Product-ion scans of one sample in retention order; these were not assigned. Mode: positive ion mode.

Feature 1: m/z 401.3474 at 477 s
(154.075,100); (169.057,74); (181.030,71); (184.076,69); (185.079,93); (211.106,50); (218.115,46); (239.187,93); (255.083,47); (271.214,82); (274.271,82); (306.987,56); (317.296,45); (360.999,52); (361.213,57); (377.218,83); (377.998,63); (378.223,49); (380.929,45); (381.249,44); (382.240,67); (384.350,47)

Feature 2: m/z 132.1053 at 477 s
(86.096,16); (91.508,11); (99.514,11); (108.521,20); (112.016,9); (112.290,2); (112.763,3); (132.104,100)

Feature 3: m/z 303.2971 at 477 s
(117.096,23); (125.111,17); (151.081,3); (151.944,4); (177.165,13); (205.155,16); (211.092,20); (220.871,15); (243.891,12); (279.901,30); (281.005,25); (285.286,100); (285.823,8); (286.126,13); (286.282,21); (287.696,3); (298.905,16); (301.157,43)

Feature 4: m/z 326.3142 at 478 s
(81.072,9); (95.086,14); (97.113,9); (98.110,6); (103.076,7); (109.105,7); (180.916,7); (205.202,8); (205.867,7); (215.891,12); (216.887,6); (220.865,9); (221.148,7); (254.144,8); (261.895,18); (267.268,45); (268.273,7); (279.900,11); (284.915,8); (285.279,100); (286.278,20); (303.286,14)

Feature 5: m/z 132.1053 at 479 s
(86.097,65); (109.005,23); (110.902,12); (115.964,11); (132.103,100)

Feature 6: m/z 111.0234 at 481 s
(92.109,21); (97.009,65); (97.953,16); (100.014,100); (101.010,21); (109.017,23); (109.029,16)

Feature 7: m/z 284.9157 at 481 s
(133.039,28); (174.864,42); (192.873,21); (193.868,18); (203.867,20); (205.882,27); (211.895,5); (215.881,20); (230.880,30); (233.903,17); (235.898,12); (240.864,21); (242.154,27); (245.876,19); (251.925,15); (253.997,17); (261.897,100); (262.895,17); (279.904,34); (281.906,25); (283.119,19)

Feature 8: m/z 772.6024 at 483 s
(101.069,5); (102.077,4); (164.988,5); (184.076,100); (185.083,8); (203.103,4); (247.016,5); (247.241,7); (370.368,4); (385.275,9); (426.756,6); (477.746,4); (497.243,7); (628.534,4); (632.579,4); (723.485,4); (723.566,4); (760.572,5); (768.538,8); (769.477,5); (769.565,5); (769.665,10)

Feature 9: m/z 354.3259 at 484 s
(97.079,28); (99.062,20); (110.069,14); (113.084,20); (117.068,13); (131.091,20); (133.974,14); (147.085,14); (153.173,17); (181.196,14); (184.081,20); (212.205,22); (264.271,22); (267.286,14); (285.153,14); (295.291,16); (309.268,13); (310.147,15); (313.291,28); (331.307,100); (332.300,24); (333.316,13)

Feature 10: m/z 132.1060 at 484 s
(86.098,50); (97.014,28); (100.012,5); (111.025,26); (111.101,19); (115.967,19); (132.103,100)

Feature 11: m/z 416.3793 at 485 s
(127.153,13); (133.975,11); (156.993,12); (166.061,11); (167.053,9); (172.017,13); (184.076,8); (244.846,8); (299.146,8); (333.178,11); (335.792,11); (368.388,9); (371.790,11); (373.746,11); (377.705,10); (393.202,8); (394.854,9); (400.287,11); (405.815,10); (412.855,11); (413.279,11); (414.268,100)

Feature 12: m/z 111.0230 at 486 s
(88.007,46); (97.012,36); (98.960,27); (100.011,31); (106.014,100); (107.016,59); (109.062,13)

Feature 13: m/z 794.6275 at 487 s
(109.106,6); (122.032,5); (184.072,100); (185.074,14); (211.039,5); (251.082,7); (305.979,5); (312.949,6); (332.157,5); (386.349,4); (425.335,5); (441.670,5); (552.348,4); (651.556,8); (652.539,5); (732.534,5); (773.501,6); (791.523,8); (792.532,10); (792.601,21); (792.831,7); (794.621,12)

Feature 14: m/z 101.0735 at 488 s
(100.113,16); (100.512,24); (101.071,100)

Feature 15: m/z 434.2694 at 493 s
(171.047,30); (173.005,39); (183.032,22); (184.074,78); (205.038,30); (233.157,21); (241.091,20); (265.077,29); (279.063,23); (287.158,31); (293.108,26); (313.155,24); (349.189,27); (359.159,20); (361.166,100); (366.124,38); (369.352,22); (385.255,32); (393.961,28); (411.181,25); (422.748,29); (432.002,28)

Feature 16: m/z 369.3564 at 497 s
(95.092,93); (105.071,33); (125.132,31); (135.113,50); (147.115,47); (161.144,43); (173.131,32); (179.177,59); (181.078,47); (191.181,50); (216.994,38); (230.198,52); (233.226,47); (268.998,31); (274.024,15); (280.117,49); (281.096,28); (355.059,42); (367.338,100)

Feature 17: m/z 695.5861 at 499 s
(163.146,97); (184.074,45); (237.104,51); (311.284,50); (326.821,18); (327.131,50); (327.228,44); (329.232,65); (369.346,100); (371.349,67); (385.180,51); (399.225,70); (408.263,58); (478.311,64); (501.038,50); (506.854,59); (598.403,14); (692.557,60); (692.616,59); (693.526,29); (693.560,50); (693.981,36)

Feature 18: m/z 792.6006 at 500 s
(184.073,100); (185.082,6); (186.084,5); (201.063,4); (205.082,4); (284.014,4); (293.851,4); (365.299,4); (377.197,4); (403.392,4); (419.317,4); (466.257,4); (478.332,5); (483.382,5); (504.366,4); (533.668,4); (635.415,4); (788.600,9); (789.607,5); (789.655,4); (790.605,6); (792.599,25)

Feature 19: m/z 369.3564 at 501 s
(135.123,15); (147.123,13); (161.133,23); (161.150,17); (171.035,18); (175.151,38); (187.025,21); (189.161,17); (201.166,3); (220.039,8); (246.021,27); (257.227,17); (258.235,9); (260.232,20); (349.198,20); (352.362,25); (367.207,19); (367.250,22); (369.354,100)

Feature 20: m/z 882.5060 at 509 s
(183.109,12); (184.067,11); (266.982,12); (283.994,14); (291.984,12); (294.108,12); (300.057,11); (305.981,100); (306.982,28); (385.212,10); (394.001,19); (467.255,20); (488.261,10); (504.340,13); (507.466,12); (518.337,11); (589.738,19); (711.553,10); (715.037,9); (864.504,11); (880.278,9); (880.521,19)

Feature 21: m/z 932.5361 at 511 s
(178.101,44); (184.078,47); (237.102,38); (240.026,37); (259.032,40); (263.105,46); (305.978,100); (353.147,56); (377.261,35); (395.346,29); (559.505,33); (587.227,44); (617.518,46); (652.529,31); (723.489,38); (727.673,29); (773.500,35); (783.572,39); (797.504,35); (835.992,38); (930.506,49); (932.523,70)

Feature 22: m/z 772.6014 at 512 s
(101.077,12); (153.079,11); (184.078,100); (189.022,13); (191.063,16); (209.085,11); (213.013,12); (236.140,13); (265.141,13); (299.068,14); (387.213,17); (387.354,12); (404.199,17); (530.161,12); (610.648,11); (612.623,12); (629.542,12); (760.626,27); (761.577,15); (769.571,22); (769.603,24); (770.674,18)

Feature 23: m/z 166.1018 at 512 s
(120.042,70); (125.073,15); (148.093,100)

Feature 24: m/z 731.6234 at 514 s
(177.095,3); (184.074,100); (184.107,3); (185.086,3); (307.037,2); (311.153,3); (369.347,7); (489.236,2); (494.011,2); (671.614,3); (677.007,2); (729.579,4)

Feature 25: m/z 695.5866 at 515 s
(184.072,28); (191.898,17); (219.056,15); (307.188,14); (308.152,12); (325.214,13); (327.233,13); (328.234,17); (356.831,12); (383.326,14); (384.329,16); (394.312,16); (435.218,12); (559.494,11); (559.523,14); (597.528,17); (641.534,22); (692.558,12); (693.333,13); (693.473,12); (693.547,26); (695.580,100)

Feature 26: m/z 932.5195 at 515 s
(184.071,32); (184.085,26); (209.072,23); (252.128,27); (283.225,20); (305.940,28); (305.989,100); (341.096,24); (351.146,29); (509.238,20); (526.319,22); (559.519,46); (560.488,24); (560.542,32); (577.507,33); (671.105,19); (693.323,20); (761.580,34); (787.458,21); (789.471,22); (795.475,19); (883.510,20)

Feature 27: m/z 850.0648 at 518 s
(157.114,16); (184.073,20); (203.022,15); (219.056,14); (225.063,14); (233.193,19); (241.992,14); (284.003,15); (305.984,22); (369.333,20); (471.195,15); (471.411,16); (471.946,13); (527.444,14); (549.269,16); (588.558,13); (599.489,14); (647.478,13); (655.944,16); (782.596,14); (807.996,100); (834.460,14)

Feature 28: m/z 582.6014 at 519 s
(128.049,18); (155.149,21); (184.888,15); (199.131,16); (281.303,17); (282.280,100); (283.282,12); (295.237,18); (296.282,11); (299.313,53); (300.309,12); (308.961,14); (320.222,13); (352.939,11); (367.322,12); (383.332,17); (397.307,12); (519.534,13); (521.309,15); (527.698,17); (537.538,87); (538.531,49)

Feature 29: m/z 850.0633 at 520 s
(184.074,73); (233.125,25); (237.215,27); (284.995,30); (294.923,26); (297.073,25); (303.160,28); (343.227,21); (373.130,29); (390.147,21); (406.314,26); (479.312,32); (505.365,21); (543.982,21); (550.519,22); (559.860,34); (775.516,23); (782.586,44); (808.000,100); (834.515,45); (846.589,23); (846.678,21)

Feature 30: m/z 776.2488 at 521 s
(184.071,16); (223.064,29); (225.040,21); (267.001,17); (281.053,24); (285.012,14); (297.082,21); (299.061,51); (355.074,49); (359.030,18); (361.033,11); (371.102,100); (372.104,41); (373.099,35); (389.108,11); (429.077,15); (430.096,18); (445.119,73); (446.121,31); (504.109,15); (519.154,12); (693.987,11)

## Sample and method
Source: Homo sapiens
Instrument: maXis
Study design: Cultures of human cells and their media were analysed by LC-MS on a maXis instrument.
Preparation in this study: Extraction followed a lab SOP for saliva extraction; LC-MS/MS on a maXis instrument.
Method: maXis
Material: cell culture
Project: Human cell cultures
Tags: cell cultures, media
Accession: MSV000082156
